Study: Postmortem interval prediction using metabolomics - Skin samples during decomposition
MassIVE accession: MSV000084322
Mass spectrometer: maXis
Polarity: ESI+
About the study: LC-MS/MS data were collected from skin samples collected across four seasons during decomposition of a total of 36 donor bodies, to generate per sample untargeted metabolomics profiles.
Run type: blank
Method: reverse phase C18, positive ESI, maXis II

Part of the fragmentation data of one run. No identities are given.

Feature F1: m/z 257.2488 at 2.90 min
other peaks (up to 25%): 229.071, 178.156, 164.071, 155.934, 144.915, 109.109, 108.920, 97.072. main peaks (over 25%): 257.249, 253.063, 250.944, 211.992, 163.154, 163.078.

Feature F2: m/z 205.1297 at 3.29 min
other peaks (up to 25%): 185.227, 178.114, 174.804, 146.917, 144.831, 121.030, 86.959. main peaks (over 25%): 205.130.

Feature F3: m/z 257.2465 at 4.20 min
other peaks (up to 25%): 235.090, 233.059, 177.224, 164.081, 99.978, 89.060, 86.102. main peaks (over 25%): 257.247, 239.130, 168.146, 129.059.

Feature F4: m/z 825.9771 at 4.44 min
main peaks (over 25%): 693.934, 581.935, 478.966, 399.170, 365.137, 360.880, 357.231, 337.106, 321.928, 317.936, 303.022, 297.912, 248.998, 233.075.

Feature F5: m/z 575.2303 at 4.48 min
other peaks (up to 25%): 367.127, 366.142, 365.035, 338.099, 328.193, 265.149, 261.044, 233.087. main peaks (over 25%): 365.137, 337.107, 261.106.

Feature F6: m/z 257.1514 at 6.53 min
other peaks (up to 25%): 240.131, 238.237, 221.115, 203.180, 203.136, 183.141, 163.080, 107.032. main peaks (over 25%): 257.150, 239.100, 179.000.

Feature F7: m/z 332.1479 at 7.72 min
other peaks (up to 25%): 313.144, 295.182, 286.974, 263.173, 217.084, 216.217, 215.118, 207.132, 204.095, 150.071, 114.925, 105.036. main peaks (over 25%): 149.062.

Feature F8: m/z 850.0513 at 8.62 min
other peaks (up to 25%): 807.916, 676.009, 554.315, 524.365, 520.913, 366.159, 273.165, 262.204, 257.195, 215.152, 109.105. main peaks (over 25%): 807.974, 365.135, 337.109.

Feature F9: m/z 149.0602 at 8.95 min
other peaks (up to 25%): 141.757, 112.640, 112.458, 107.166, 105.032, 90.733. main peaks (over 25%): 149.061.

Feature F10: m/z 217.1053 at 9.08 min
other peaks (up to 25%): 198.094, 156.156, 133.917, 128.161. main peaks (over 25%): 217.108.
